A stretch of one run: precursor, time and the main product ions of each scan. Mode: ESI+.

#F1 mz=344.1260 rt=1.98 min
ProductMz	Abundance %
153.065	100.0
86.097	76.8
342.191	48.4
229.062	43.3
296.124	41.9
229.151	37.7
229.119	32.2
197.131	29.4
116.073	21.8
129.098	21.4
342.141	21.4
330.167	21.1
195.079	20.8
154.066	20.1
230.073	19.7
327.117	19.7
212.102	19.0
329.124	19.0
247.144	17.3
238.085	16.3
245.153	16.3
322.655	15.9
144.102	15.6
155.083	15.6
327.193	15.2
130.116	14.5
131.118	14.5
183.149	14.5
315.133	14.5
303.669	13.8
326.179	13.8
231.061	13.5
125.070	12.8
253.245	12.8
285.136	12.8
114.062	12.5

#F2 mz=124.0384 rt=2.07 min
ProductMz	Abundance %
124.039	100.0
109.030	8.3

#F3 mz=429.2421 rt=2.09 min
ProductMz	Abundance %
429.243	100.0
427.208	42.0
197.092	29.0
213.124	24.3
116.070	22.5
136.079	21.4
129.065	20.3
229.150	19.2
211.141	17.4
281.012	16.7
427.052	15.9
412.218	15.6
217.146	15.2
316.164	15.2
426.694	14.9
350.182	14.5
217.115	13.8
302.151	13.4
253.145	13.0
317.694	13.0
414.217	13.0
188.017	12.7
205.131	12.7
412.112	12.7
173.133	12.3
207.106	12.3
86.095	12.0
314.169	12.0
408.932	12.0
409.706	12.0
427.254	12.0
144.100	11.6
244.128	11.6
249.103	11.6
113.024	11.2
257.188	11.2

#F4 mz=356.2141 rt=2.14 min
ProductMz	Abundance %
356.210	100.0
183.111	55.1
341.214	39.3
198.087	26.5
166.086	25.5
86.096	25.0
301.083	24.5
354.141	23.5
116.067	22.4
181.060	22.4
211.114	22.4
212.111	22.4
117.067	21.4
278.117	21.4
132.971	20.9
188.106	20.4
141.040	19.9
244.143	19.9
295.090	19.9
187.129	18.9
87.045	17.9
200.142	17.9
135.066	16.8
213.127	16.8
250.093	16.8
348.102	16.8
348.133	16.8
115.081	16.3
319.201	16.3
156.075	15.8
157.084	15.8
235.062	15.8
319.143	15.8
351.208	15.8
270.068	15.3
292.132	15.3

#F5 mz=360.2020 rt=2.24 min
ProductMz	Abundance %
360.199	100.0
243.133	38.0
86.098	29.9
358.156	29.9
139.075	24.4
316.224	21.0
228.135	18.8
207.118	18.2
143.115	17.9
349.705	17.6
225.157	16.4
157.097	16.1
133.086	14.8
221.100	14.5
242.152	13.9
217.153	13.6
341.208	13.3
141.103	13.0
246.057	13.0
259.970	12.3
260.155	12.3
135.068	12.0
227.125	11.4
309.175	11.1
341.152	11.1
342.194	11.1
85.027	10.5
126.055	10.5
141.071	10.5
231.087	10.5
327.132	10.5
154.037	10.2
133.106	9.9
136.083	9.9
156.060	9.9
165.093	9.9

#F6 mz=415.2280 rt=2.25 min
ProductMz	Abundance %
415.228	100.0
113.067	11.0
197.089	8.6
412.729	8.6
156.077	7.5
159.074	6.9
132.102	6.4
187.067	6.4
302.151	6.3
370.134	6.1
158.094	5.9
258.151	5.6
213.120	5.5
130.049	4.8
231.170	4.7
270.150	4.7
311.119	4.7
187.139	4.6
267.107	4.6
413.115	4.6
413.193	4.6
141.082	4.5
152.052	4.5
199.105	4.5
255.127	4.3
227.090	4.2
373.164	3.9
196.151	3.8
398.104	3.8
112.087	3.6
158.113	3.6
195.114	3.6
358.154	3.6
383.009	3.6
413.279	3.6
129.104	3.4

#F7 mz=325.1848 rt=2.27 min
ProductMz	Abundance %
325.185	100.0
229.156	92.2
215.138	63.6
183.111	45.6
294.045	44.2
323.152	41.7
129.100	37.4
180.111	36.4
208.104	36.4
298.106	36.4
247.051	34.0
197.128	33.5
171.121	32.5
191.082	30.6
121.100	28.6
183.151	28.6
163.088	28.1
181.130	27.2
206.086	27.2
181.098	26.7
211.140	26.2
135.094	24.8
208.249	23.3
296.189	23.3
211.158	22.3
306.059	21.9
177.056	20.9
149.131	18.9
155.113	18.9
209.099	18.9
76.042	18.4
110.072	18.4
269.128	18.4
187.069	17.5
222.154	16.5
311.125	16.5

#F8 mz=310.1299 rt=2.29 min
ProductMz	Abundance %
162.088	100.0
84.080	90.4
178.067	85.5
120.083	83.9
165.036	83.9
173.135	83.9
308.105	82.3
86.097	79.1
205.109	77.4
136.071	72.6
135.083	71.0
80.049	66.2
103.039	66.2
190.085	64.5
228.118	64.5
166.082	58.1
253.163	58.1
285.118	54.9
132.012	53.2
166.058	53.2
267.065	53.2
170.176	51.6
255.114	51.6
157.108	50.0
279.146	50.0
118.991	48.4
258.132	48.4
294.040	48.4
94.069	46.8
110.073	46.8
141.098	46.8
158.092	46.8
277.045	46.8

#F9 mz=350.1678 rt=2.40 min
ProductMz	Abundance %
350.166	100.0
187.108	34.9
237.084	31.8
159.110	25.3
147.118	20.5
159.072	17.6
348.193	16.5
144.082	15.6
328.063	14.2
192.115	13.6
193.093	13.6
313.212	13.6
149.059	12.8
158.090	12.8
334.119	12.8
167.068	12.5
168.080	12.5
196.136	12.5
236.132	12.5
331.029	12.5
348.140	12.5
74.913	11.9
315.192	11.9
86.095	10.8
185.101	10.8
205.099	10.5
242.150	10.2
130.084	9.9
191.109	9.9
278.205	9.9
311.132	9.9
253.080	9.7
275.169	9.7
81.046	9.4
116.066	9.4
124.062	9.4

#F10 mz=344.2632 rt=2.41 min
ProductMz	Abundance %
344.264	100.0
342.167	28.2
144.111	11.2
297.111	6.5
342.206	6.2
116.070	5.4
156.137	4.8
86.098	4.1
298.111	3.9
171.123	3.8
102.090	3.3
161.135	3.1
282.089	3.1
243.178	2.8
226.147	2.1
327.128	2.1
326.254	2.1
265.088	2.0
215.138	1.9
248.084	1.9
199.180	1.8
266.084	1.8
227.175	1.7
295.090	1.7
120.085	1.6
324.114	1.6
342.717	1.6
157.139	1.5
291.163	1.5
283.092	1.4
172.103	1.4
270.173	1.4
156.069	1.4
145.082	1.3
177.076	1.3
178.084	1.3

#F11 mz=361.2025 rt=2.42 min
ProductMz	Abundance %
229.155	100.0
221.120	96.2
120.083	91.4
86.098	75.2
247.118	65.7
359.226	62.8
130.085	59.1
185.162	56.2
345.145	55.2
116.067	54.3
200.140	53.3
201.125	51.4
359.148	51.4
229.091	50.5
210.079	49.5
281.017	49.5
175.121	47.6
189.118	46.7
104.057	44.8
163.066	43.8
183.091	43.8
359.658	43.8
132.099	42.9
105.056	41.9
359.109	41.0
359.696	38.1
238.085	37.2
166.050	35.2
244.166	35.2
179.115	34.3
305.043	34.3
213.157	33.3
263.164	33.3
162.036	32.4
259.180	32.4
341.187	32.4

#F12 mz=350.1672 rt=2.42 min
ProductMz	Abundance %
350.168	100.0
187.108	66.9
129.101	53.9
159.113	42.2
236.140	39.6
123.053	33.0
120.078	32.6
116.070	30.0
348.246	26.1
136.063	22.6
138.090	22.6
309.102	22.6
237.087	21.7
333.241	20.0
267.174	19.6
333.124	19.6
339.895	19.1
134.112	17.4
171.110	17.4
173.107	17.0
227.134	17.0
303.080	16.5
215.124	16.1
142.085	15.6
173.087	15.6
293.164	15.6
119.855	15.2
174.114	14.8
266.077	14.8
339.153	14.8
301.181	14.3
331.189	14.3
167.113	13.9
211.145	13.9
257.172	13.9
284.142	13.9

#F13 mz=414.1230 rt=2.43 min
ProductMz	Abundance %
414.123	100.0
211.135	30.4
397.103	22.0
116.072	12.9
147.118	12.4
412.155	11.8
216.125	11.1
83.085	10.2
412.264	9.7
133.102	9.1
193.123	8.7
394.169	8.4
120.010	8.2
177.125	8.2
225.117	8.1
113.093	7.9
404.701	7.9
157.105	7.6
195.132	7.3
197.089	7.3
201.122	7.2
303.668	7.0
165.126	6.7
148.116	6.6
339.030	6.4
247.121	6.3
399.191	6.3
297.150	6.1
121.085	6.0
260.096	6.0
270.170	6.0
396.101	6.0
217.147	5.8
263.115	5.8
293.083	5.8
299.167	5.8

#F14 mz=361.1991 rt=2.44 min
ProductMz	Abundance %
229.153	100.0
359.202	35.5
104.053	32.0
247.118	28.9
86.099	28.4
120.080	28.0
157.096	28.0
183.093	26.2
249.132	24.4
221.130	23.6
116.067	22.7
282.170	22.7
137.066	21.8
136.067	21.3
110.077	20.9
176.102	20.9
253.080	19.6
143.113	18.7
153.066	18.2
190.225	18.2
223.140	18.2
245.106	18.2
130.073	17.8
350.205	17.8
160.111	16.9
188.078	16.4
209.127	16.4
229.086	16.0
251.099	16.0
342.243	16.0
347.103	16.0
202.074	15.6
216.136	15.6
285.083	15.6
201.881	15.1
207.117	14.7

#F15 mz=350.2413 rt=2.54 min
ProductMz	Abundance %
350.244	100.0
116.106	24.7
129.102	18.5
86.096	15.8
123.046	14.9
190.124	14.9
98.100	14.4
253.075	13.7
332.150	13.3
348.182	13.3
348.231	11.9
218.116	11.4
348.147	10.5
133.134	10.3
173.023	9.8
157.100	9.4
191.130	9.4
268.097	9.4
174.091	8.9
295.201	8.9
116.071	8.7
149.057	8.7
149.099	8.7
259.153	8.7
342.188	8.7
128.108	8.2
215.117	8.2
289.072	8.2
110.074	7.8
151.074	7.6
262.163	7.6
294.035	7.6
298.188	7.6
317.175	7.6
196.155	7.1
302.142	7.1

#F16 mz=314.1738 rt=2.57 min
ProductMz	Abundance %
314.173	100.0
185.126	19.3
157.131	16.9
86.098	9.1
269.119	6.4
271.125	4.8
203.138	4.7
296.196	4.7
107.048	4.4
116.070	4.2
120.080	3.9
241.118	3.4
192.101	3.3
186.132	3.1
229.150	3.1
119.051	3.0
132.101	2.8
249.099	2.8
136.072	2.7
156.105	2.7
237.091	2.6
258.046	2.4
251.115	2.4
271.051	2.4
312.187	2.4
83.087	2.3
265.173	2.2
230.135	2.2
289.178	2.2
194.117	2.1
227.153	2.1
252.155	2.1
143.047	2.1
183.965	2.0
225.127	1.9
269.090	1.9

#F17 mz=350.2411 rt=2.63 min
ProductMz	Abundance %
133.137	100.0
121.040	93.8
214.108	60.7
181.096	57.1
116.074	55.3
313.180	55.3
331.190	53.6
147.114	52.7
164.080	51.8
190.124	50.9
332.186	48.2
116.106	47.3
333.200	44.7
117.008	43.8
234.124	42.9
348.184	42.9
348.664	41.1
159.114	39.3
291.069	37.5
129.101	36.6
309.105	36.6
185.127	34.8
208.101	33.9
171.117	33.0
179.150	32.1
228.091	32.1
236.030	32.1
266.168	32.1
348.204	32.1
123.116	31.2
273.076	31.2
296.200	31.2
263.866	30.4
320.087	30.4
334.151	30.4
132.045	29.5

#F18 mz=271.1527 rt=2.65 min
ProductMz	Abundance %
140.070	100.0
86.098	86.0
249.128	80.7
116.070	73.7
262.124	63.2
173.143	59.6
223.183	59.6
107.047	57.9
182.125	57.9
220.088	54.4
194.113	52.6
213.132	52.6
89.061	49.1
155.126	49.1
226.105	49.1
227.087	49.1
116.001	47.4
235.137	47.4
97.994	45.6
206.086	45.6
126.053	43.9
154.053	43.9
163.035	43.9
183.039	43.9
241.038	43.9
254.174	43.9
258.051	43.9
260.172	43.9
200.150	42.1
238.081	42.1
132.101	40.4
158.998	40.4
227.036	40.4
227.131	40.4
241.122	40.4
128.111	38.6

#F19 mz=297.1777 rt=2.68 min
ProductMz	Abundance %
297.177	100.0
139.050	90.3
250.091	18.3
86.098	16.8
217.142	16.0
285.060	14.6
295.156	14.6
242.057	14.2
254.061	14.2
87.097	13.8
261.112	13.1
195.064	12.7
136.052	12.3
219.105	11.9
261.144	11.9
161.076	11.6
295.062	11.6
177.055	11.2
181.130	11.2
255.183	11.2
179.034	10.8
179.111	10.8
266.099	10.4
121.040	10.1
271.168	10.1
274.026	10.1
177.132	9.7
211.076	9.7
223.068	9.7
255.100	9.7
285.113	9.7
126.088	9.3
132.101	9.3
251.174	9.3
286.248	9.3
101.060	9.0

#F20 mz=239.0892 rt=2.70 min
ProductMz	Abundance %
239.087	100.0
220.134	15.0
181.068	13.0
221.113	10.2
133.088	9.0
112.085	8.7
191.011	7.7
206.031	7.5
204.097	7.2
104.997	7.0
157.047	7.0
187.077	7.0
185.112	6.7
221.152	6.5
160.115	6.2
120.080	6.0
167.082	5.7
105.069	5.0
211.116	5.0
169.057	4.7
211.075	4.5
234.101	4.2

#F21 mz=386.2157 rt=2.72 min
ProductMz	Abundance %
386.214	100.0
86.097	28.4
384.228	27.0
263.135	24.7
116.071	21.6
119.086	18.6
384.142	16.9
365.221	16.6
243.123	16.2
383.074	15.5
126.133	15.2
137.134	14.2
147.077	14.2
144.099	12.5
231.167	12.5
142.048	11.8
158.088	11.5
379.194	11.2
159.081	10.8
217.086	10.8
368.224	10.5
379.872	10.5
163.084	10.1
252.038	10.1
256.047	10.1
102.053	9.8
146.063	9.8
377.220	9.8
87.102	9.5
242.140	9.5
308.665	9.5
341.065	9.5
352.217	9.5
367.155	9.5
128.099	9.1
160.107	9.1

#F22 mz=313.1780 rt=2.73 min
ProductMz	Abundance %
313.177	100.0
249.163	18.7
193.100	13.9
235.144	13.4
252.150	12.6
209.132	12.1
219.116	11.7
207.114	10.7
295.172	10.7
120.081	9.8
181.099	8.8
95.083	7.5
210.135	7.4
169.103	6.9
165.074	6.2
204.093	6.1
178.073	6.0
234.135	6.0
266.108	5.9
167.082	5.6
177.065	5.3
155.083	5.0
267.177	5.0
153.078	4.8
190.073	4.8
267.104	4.7
191.084	4.6
233.129	4.3
107.087	4.2
183.086	4.2
241.120	4.2
254.168	4.2
111.119	4.1
229.167	4.1
231.101	4.1
175.114	3.9

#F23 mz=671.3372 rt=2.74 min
ProductMz	Abundance %
671.340	100.0
249.160	30.3
101.071	21.6
405.213	19.5
136.078	15.3
653.337	14.6
166.085	13.2
277.153	12.8
506.257	11.7
250.158	10.6
137.078	10.1
395.187	9.2
212.100	8.9
323.167	7.2
360.160	7.0
119.051	6.5
182.076	6.4
293.131	6.1
654.323	5.9
313.177	5.8
488.272	5.8
267.136	5.6
377.186	5.5
507.254	5.2
295.167	5.1
520.187	5.0
669.414	5.0
269.130	4.9
619.691	4.9
549.169	4.7
333.150	4.5
397.121	4.5
396.193	4.4
564.236	4.4
669.236	4.4
178.971	4.3

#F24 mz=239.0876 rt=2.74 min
ProductMz	Abundance %
239.086	100.0
211.071	26.5
182.064	21.8
159.975	17.5
161.134	17.5
178.056	16.1
223.069	15.6
229.013	13.7
81.072	13.3
123.046	13.3
137.098	13.3
175.046	13.3
221.114	12.8
131.088	11.8
224.045	11.8
165.030	11.4
119.050	10.0
190.078	10.0
160.113	9.5
177.006	9.0
93.069	8.5
147.069	8.5
177.957	8.5
222.079	8.5
130.065	8.1
229.071	8.1
135.040	6.6

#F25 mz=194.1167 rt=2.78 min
ProductMz	Abundance %
194.120	100.0
135.044	47.3
150.064	22.8
126.042	16.5
125.110	14.3
139.080	12.1
79.054	11.6
119.047	10.7
152.057	10.7
165.020	10.7
188.958	10.7
111.986	10.3
135.083	8.9
145.029	8.9
170.965	8.9
95.050	8.0
144.031	5.8
98.974	5.4

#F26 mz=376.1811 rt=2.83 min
ProductMz	Abundance %
376.184	100.0
279.131	17.1
233.129	12.5
166.046	11.8
120.078	11.3
341.194	10.7
116.072	10.5
348.193	9.0
293.165	8.9
129.100	8.6
275.197	8.6
96.088	8.4
302.123	8.4
215.137	7.6
374.198	7.4
374.269	7.4
313.099	7.2
356.263	6.6
112.085	6.2
356.191	6.1
272.042	5.9
130.092	5.8
230.118	5.8
261.107	5.8
365.205	5.8
187.073	5.6
249.060	5.6
169.999	5.4
223.125	5.4
270.203	5.4
358.165	5.4
166.086	5.3
201.125	5.3
299.130	5.3
174.074	5.1
186.116	5.1

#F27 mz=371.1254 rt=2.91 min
ProductMz	Abundance %
166.085	100.0
291.169	67.6
148.074	22.3
292.173	12.7
273.158	7.8
167.088	6.1
228.028	5.8
371.125	4.7
274.161	4.6
254.155	4.6
369.158	4.1
369.183	4.1
140.068	3.1
143.117	3.0
287.197	2.8
235.151	2.6
369.122	2.5
141.074	2.5
294.139	2.3
369.217	2.3
291.124	2.3
368.086	2.2
229.159	2.0

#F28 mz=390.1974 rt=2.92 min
ProductMz	Abundance %
390.197	100.0
313.148	55.2
388.177	37.1
166.085	34.8
388.235	23.8
293.152	17.3
284.120	16.4
291.171	15.5
373.133	13.7
295.135	13.4
273.118	13.0
86.098	12.9
345.096	12.0
329.217	10.0
372.194	9.5
205.099	9.1
327.141	8.6
388.691	8.4
211.126	8.0
227.141	7.9
357.182	7.9
375.092	7.9
317.086	7.5
130.047	7.3
139.048	7.3
129.101	7.1
135.121	7.1
381.469	7.1
138.076	7.0
162.115	6.8
180.064	6.8
193.126	6.8
213.102	6.8
247.131	6.8
170.044	6.6
313.029	6.6

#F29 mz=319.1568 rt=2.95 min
ProductMz	Abundance %
319.160	100.0
283.130	33.5
159.084	15.3
123.042	8.5
222.107	8.0
150.090	7.8
301.144	7.6
204.100	7.5
135.079	6.1
121.061	5.3
104.056	5.1
133.063	4.9
281.150	4.8
195.086	4.7
178.088	4.5
217.154	4.5
284.137	4.5
117.069	4.4
177.089	4.4
120.083	4.3
262.046	4.3
272.114	4.3
302.133	4.3
203.121	4.2
259.152	4.1
133.011	4.0
151.077	4.0
285.209	4.0
227.116	3.8
116.038	3.7
256.215	3.7
84.048	3.5
95.084	3.5
134.071	3.4
190.050	3.4
197.102	3.4

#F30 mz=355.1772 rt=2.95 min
ProductMz	Abundance %
355.174	100.0
86.097	29.9
353.160	26.7
296.103	26.2
188.068	25.3
353.213	24.9
337.122	24.4
169.131	21.3
311.124	21.3
234.119	20.8
257.091	19.0
263.233	17.7
323.135	17.7
151.046	17.2
239.142	17.2
136.078	16.7
170.158	16.7
239.164	16.7
317.208	16.7
111.074	16.3
130.068	15.8
326.098	15.8
207.056	15.4
213.120	15.4
215.111	15.4
147.118	14.5
198.100	14.5
287.174	14.5
339.214	14.5
341.111	14.5
87.045	14.0
221.155	14.0
287.091	14.0
292.138	13.6
313.133	13.6
325.174	13.6

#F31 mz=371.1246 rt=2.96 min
ProductMz	Abundance %
166.086	100.0
291.173	61.2
148.077	36.4
167.089	19.2
292.172	14.3
351.217	13.3
223.150	12.4
141.073	11.7
369.208	11.7
333.212	11.0
208.059	10.7
120.079	8.6
255.177	8.4
311.133	8.4
185.779	7.9
273.049	7.9
369.145	7.9
228.042	7.5
273.152	7.2
365.200	7.2
92.937	6.6
113.062	6.6
140.076	6.6
229.192	6.6
85.026	6.5
151.075	6.5
171.119	6.3
248.143	6.3
271.121	6.3
205.106	6.1
325.168	6.1
361.674	6.1
308.197	5.9
275.199	5.8
369.241	5.8
121.059	5.6

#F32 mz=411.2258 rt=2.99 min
ProductMz	Abundance %
180.100	100.0
411.227	54.9
138.090	45.2
274.145	44.8
181.106	17.4
107.049	13.2
409.221	13.1
168.102	12.1
305.180	10.2
306.191	9.1
275.141	7.8
120.082	7.1
122.059	6.8
409.260	6.2
409.183	6.1
378.176	6.0
130.049	5.7
155.082	5.7
231.060	5.5
214.124	5.4
217.128	5.2
275.956	5.2
392.143	5.1
91.058	4.6
171.131	4.6
180.070	4.5
276.141	4.4
277.164	4.4
200.127	4.3
203.083	4.3
211.098	4.3
233.159	4.3
287.128	4.3
353.156	4.3
159.064	4.1
387.289	4.1

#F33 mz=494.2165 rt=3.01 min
ProductMz	Abundance %
494.216	100.0
281.080	44.4
296.105	26.5
145.061	19.9
297.104	18.2
449.162	13.9
491.279	12.5
417.126	10.5
293.206	9.3
492.246	7.6
265.077	7.5
122.025	7.4
389.136	7.2
263.130	6.5
492.295	6.0
465.165	5.3
283.077	5.2
265.145	4.6
421.126	4.6
288.054	4.4
358.176	4.3
392.734	4.3
207.071	4.2
238.062	4.2
431.150	4.2
223.128	4.0
314.153	3.9
491.173	3.9
144.085	3.8
263.160	3.7
277.106	3.7
293.096	3.6
441.876	3.6
163.034	3.5
308.128	3.5
132.102	3.4

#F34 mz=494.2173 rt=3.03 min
ProductMz	Abundance %
494.218	100.0
296.101	51.7
145.057	31.7
492.274	18.3
297.104	17.7
281.082	14.6
263.139	13.9
491.293	12.0
417.132	9.5
293.207	9.1
471.193	8.7
311.091	8.4
238.062	8.2
213.122	8.0
487.573	7.8
491.784	7.7
303.173	7.3
474.259	7.1
123.043	7.0
201.079	7.0
264.114	7.0
86.096	6.5
491.213	6.5
263.070	5.9
407.181	5.9
246.182	5.8
309.025	5.8
136.076	5.6
419.142	5.5
450.164	5.5
457.094	5.5
131.045	5.4
492.341	5.4
181.137	5.2
279.145	5.2
111.074	5.1

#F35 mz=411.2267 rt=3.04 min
ProductMz	Abundance %
411.230	100.0
180.100	93.3
274.142	85.7
138.091	55.9
120.082	13.2
409.189	13.1
86.097	12.9
168.104	11.9
181.107	11.9
275.147	11.6
307.201	11.4
305.183	9.9
331.185	8.9
122.095	8.4
409.134	8.4
247.182	8.2
107.052	7.8
303.180	7.5
409.220	7.4
287.108	7.2
182.084	6.7
391.106	6.7
123.070	6.5
193.082	6.5
386.093	6.3
218.132	6.0
244.061	5.9
293.034	5.7
295.138	5.7
317.082	5.7
367.071	5.7
331.143	5.6
403.261	5.6
332.118	5.5
402.137	5.5
255.136	5.3

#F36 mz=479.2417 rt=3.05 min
ProductMz	Abundance %
479.240	100.0
354.222	17.9
477.277	9.2
193.119	8.7
476.227	7.6
180.103	7.2
120.080	6.4
115.054	5.8
123.042	5.8
214.121	5.6
477.226	5.3
147.117	5.1
351.205	5.0
126.021	4.7
267.159	4.7
318.132	4.6
125.058	4.4
119.083	4.2
147.084	4.2
165.133	4.1
349.175	4.1
240.071	3.9
129.100	3.8
219.135	3.8
397.146	3.8
450.482	3.8
430.693	3.7
197.119	3.6
264.080	3.6
295.156	3.6
305.188	3.6
390.065	3.6
140.001	3.5
159.089	3.5
151.038	3.4
351.128	3.4

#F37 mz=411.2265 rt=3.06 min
ProductMz	Abundance %
180.099	100.0
411.229	48.7
182.116	31.8
274.141	30.2
138.091	28.5
139.096	13.5
168.102	13.2
305.189	12.6
307.197	11.6
275.150	11.0
181.102	10.6
409.219	9.9
409.173	9.7
122.098	9.4
343.100	9.4
373.092	7.4
308.234	7.3
183.115	7.1
219.148	6.4
287.152	6.4
331.159	6.4
287.095	6.0
373.189	6.0
133.100	5.5
250.159	5.4
260.084	5.2
286.163	5.1
322.145	5.1
406.892	5.1
109.067	4.8
115.049	4.8
332.205	4.8
371.980	4.8
148.116	4.7
189.917	4.7
271.151	4.7

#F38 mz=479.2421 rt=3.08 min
ProductMz	Abundance %
479.240	100.0
375.101	24.6
354.222	12.5
439.064	7.7
126.022	7.3
136.079	6.7
303.168	6.5
355.223	6.5
476.190	6.0
193.117	5.9
146.026	5.6
476.236	5.6
376.107	5.2
415.193	5.0
123.042	4.8
147.119	4.7
457.079	4.7
128.019	4.5
165.124	4.5
357.074	4.5
144.099	4.3
420.130	4.2
377.139	4.1
477.236	4.1
393.107	3.8
436.254	3.8
189.133	3.6
477.289	3.6
130.059	3.5
425.176	3.5
477.126	3.5
89.865	3.4
207.113	3.4
330.117	3.4
85.026	3.3
143.872	3.2

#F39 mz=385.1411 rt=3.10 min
ProductMz	Abundance %
303.168	100.0
180.101	76.1
304.172	16.7
124.075	9.7
181.105	7.8
120.081	4.1
305.175	2.9
245.130	2.3
383.202	2.3
116.071	2.0

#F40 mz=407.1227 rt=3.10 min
ProductMz	Abundance %
325.151	100.0
202.083	56.8
180.099	44.8
326.153	31.3
138.089	15.9
168.103	9.0
167.099	8.7
328.222	8.5
162.025	7.9
405.156	7.9
192.135	7.5
202.031	7.4
203.091	7.1
135.081	6.9
303.170	6.9
307.186	6.9
389.186	6.9
126.021	6.7
129.103	6.6
147.065	6.6
405.176	6.6
253.114	6.4
289.190	6.4
126.056	6.3
274.121	6.3
326.127	6.1
348.102	5.9
146.057	5.8
299.103	5.8
123.044	5.5
149.060	5.5
228.117	5.5
233.151	5.5
241.126	5.5
137.078	5.3
173.125	5.3

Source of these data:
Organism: Mus musculus
MS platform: maXis
Material: feces
Health: FVB, NASH driven HCC
Method: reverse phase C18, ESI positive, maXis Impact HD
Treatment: high-fat diet
Strain: C57Bl/6
Extract: ethanol-water (9:1)
Time: 5 months
Antibiotics: none
Study: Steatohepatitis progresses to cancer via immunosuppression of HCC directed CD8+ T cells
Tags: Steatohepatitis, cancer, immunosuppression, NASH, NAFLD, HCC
